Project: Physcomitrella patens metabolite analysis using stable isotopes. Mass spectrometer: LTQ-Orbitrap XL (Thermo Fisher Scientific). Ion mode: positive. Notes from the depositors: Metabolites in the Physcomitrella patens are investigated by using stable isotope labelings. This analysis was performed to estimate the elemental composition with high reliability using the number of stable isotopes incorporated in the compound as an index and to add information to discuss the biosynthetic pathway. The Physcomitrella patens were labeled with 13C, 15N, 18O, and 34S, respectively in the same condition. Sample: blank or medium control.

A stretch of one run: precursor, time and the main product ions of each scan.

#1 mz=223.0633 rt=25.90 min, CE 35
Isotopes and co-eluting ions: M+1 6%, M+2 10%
207.0740 (100), 208.0606 (21), 209.1012 (11)

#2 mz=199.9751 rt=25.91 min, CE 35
74.1065 (6), 158.9713 (100)

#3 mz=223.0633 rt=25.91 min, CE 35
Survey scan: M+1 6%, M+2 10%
183.0635 (16), 207.2016 (8), 208.0896 (100), 210.0356 (8)

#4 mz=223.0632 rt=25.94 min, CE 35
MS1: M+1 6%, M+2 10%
207.0495 (100), 208.1550 (20), 209.0725 (9)

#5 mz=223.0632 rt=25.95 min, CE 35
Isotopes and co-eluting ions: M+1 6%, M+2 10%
183.0057 (16), 207.9847 (100), 210.1364 (8)

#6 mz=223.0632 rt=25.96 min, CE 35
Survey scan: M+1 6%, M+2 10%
183.9886 (6), 209.0456 (100), 211.0798 (9)

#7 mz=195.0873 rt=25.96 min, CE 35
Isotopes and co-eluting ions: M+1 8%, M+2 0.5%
138.0948 (37), 155.0282 (100), 178.1726 (13)

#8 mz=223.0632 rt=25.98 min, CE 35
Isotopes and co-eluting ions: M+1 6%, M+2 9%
207.0755 (100), 208.1393 (20), 209.0818 (10)

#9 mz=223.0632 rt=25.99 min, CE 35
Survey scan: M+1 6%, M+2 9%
183.0440 (19), 207.0020 (7), 208.1122 (100), 209.9824 (9)

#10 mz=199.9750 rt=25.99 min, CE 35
74.0750 (7), 158.9437 (100)

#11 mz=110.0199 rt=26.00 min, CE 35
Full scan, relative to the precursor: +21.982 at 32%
89.5373 (100), 98.4678 (31)

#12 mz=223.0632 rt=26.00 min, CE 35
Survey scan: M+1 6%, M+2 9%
184.0334 (4), 209.0378 (100), 211.0145 (11)

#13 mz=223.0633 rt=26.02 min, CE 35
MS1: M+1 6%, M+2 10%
207.0383 (100), 208.1129 (22), 209.1265 (9)

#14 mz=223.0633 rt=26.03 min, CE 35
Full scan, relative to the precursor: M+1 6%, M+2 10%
183.0053 (16), 207.0764 (6), 208.0856 (100), 209.9094 (12)

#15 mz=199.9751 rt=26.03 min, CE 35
158.9304 (100)

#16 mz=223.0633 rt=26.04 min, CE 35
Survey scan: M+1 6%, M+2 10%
184.1160 (6), 209.0544 (100), 211.0338 (13)

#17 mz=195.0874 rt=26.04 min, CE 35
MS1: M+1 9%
138.1004 (35), 139.0723 (100), 151.1833 (4), 152.0740 (5), 155.0270 (99), 173.0421 (4), 178.1727 (5), 179.1911 (5)

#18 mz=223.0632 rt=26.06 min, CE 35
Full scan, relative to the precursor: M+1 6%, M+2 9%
207.1005 (100), 208.1347 (19), 209.0700 (9)

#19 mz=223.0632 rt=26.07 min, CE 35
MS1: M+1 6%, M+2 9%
182.9601 (16), 207.1982 (8), 208.0760 (100), 210.0613 (9)

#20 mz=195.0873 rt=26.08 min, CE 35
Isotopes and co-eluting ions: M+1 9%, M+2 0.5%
138.1517 (37), 139.0645 (100), 152.1092 (4), 155.0348 (92), 178.1470 (4)

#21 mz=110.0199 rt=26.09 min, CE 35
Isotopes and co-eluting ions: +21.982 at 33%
105.0323 (100), 105.9598 (20), 106.8558 (53), 108.1144 (78)

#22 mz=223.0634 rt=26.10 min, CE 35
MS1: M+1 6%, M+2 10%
207.0941 (100), 208.0891 (19), 209.0404 (10)

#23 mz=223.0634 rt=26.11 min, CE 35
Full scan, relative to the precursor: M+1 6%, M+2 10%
182.9705 (16), 207.0861 (6), 208.0943 (100), 210.1058 (10)

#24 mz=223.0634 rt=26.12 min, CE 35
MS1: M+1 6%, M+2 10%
184.0997 (6), 209.0742 (100), 211.1543 (10)

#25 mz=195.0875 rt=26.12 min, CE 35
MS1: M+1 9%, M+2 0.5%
138.0907 (38), 152.0947 (4), 154.9633 (100), 178.1333 (8)

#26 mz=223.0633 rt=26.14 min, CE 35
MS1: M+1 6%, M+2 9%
207.0612 (100), 208.1415 (20), 209.0735 (10)

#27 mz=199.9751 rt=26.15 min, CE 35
74.0605 (7), 158.9913 (100), 176.9784 (4)

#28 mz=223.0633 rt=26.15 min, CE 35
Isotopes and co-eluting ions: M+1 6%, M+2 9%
183.0111 (17), 207.0900 (6), 208.1391 (100), 209.9869 (11)

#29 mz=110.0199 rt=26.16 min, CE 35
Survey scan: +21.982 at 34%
89.6202 (100), 98.4566 (21)

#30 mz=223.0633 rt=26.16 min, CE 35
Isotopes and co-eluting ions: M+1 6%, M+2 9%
184.0687 (5), 209.0974 (100), 211.0762 (10)

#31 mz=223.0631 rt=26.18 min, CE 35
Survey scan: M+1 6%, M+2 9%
207.0763 (100), 208.0632 (20), 209.0305 (11)

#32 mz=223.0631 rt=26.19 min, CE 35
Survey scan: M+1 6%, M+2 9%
182.9845 (16), 207.0278 (7), 208.0620 (100), 210.0445 (8)

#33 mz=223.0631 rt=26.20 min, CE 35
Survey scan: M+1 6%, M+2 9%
184.1317 (6), 209.0910 (100), 211.0958 (11)

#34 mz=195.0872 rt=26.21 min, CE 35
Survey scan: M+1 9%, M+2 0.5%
138.0940 (33), 139.0782 (90), 155.0063 (100), 178.0844 (11)

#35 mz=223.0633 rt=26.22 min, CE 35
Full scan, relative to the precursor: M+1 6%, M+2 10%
207.1089 (100), 208.0886 (17), 209.0348 (10)

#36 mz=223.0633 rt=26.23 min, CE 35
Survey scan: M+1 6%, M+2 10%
182.9975 (15), 207.0680 (7), 208.0751 (100), 210.0475 (10)

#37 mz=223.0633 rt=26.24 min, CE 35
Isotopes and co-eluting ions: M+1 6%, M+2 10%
184.0380 (5), 209.0618 (100), 211.0735 (11)

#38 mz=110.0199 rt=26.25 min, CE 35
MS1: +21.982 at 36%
89.5198 (100), 98.4528 (24)

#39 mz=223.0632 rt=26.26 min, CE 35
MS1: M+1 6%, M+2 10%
207.1010 (100), 208.1682 (20), 209.0598 (9)

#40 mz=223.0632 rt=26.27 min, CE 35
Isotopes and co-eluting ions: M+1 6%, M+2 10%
182.9980 (19), 208.1154 (100), 210.0769 (10)
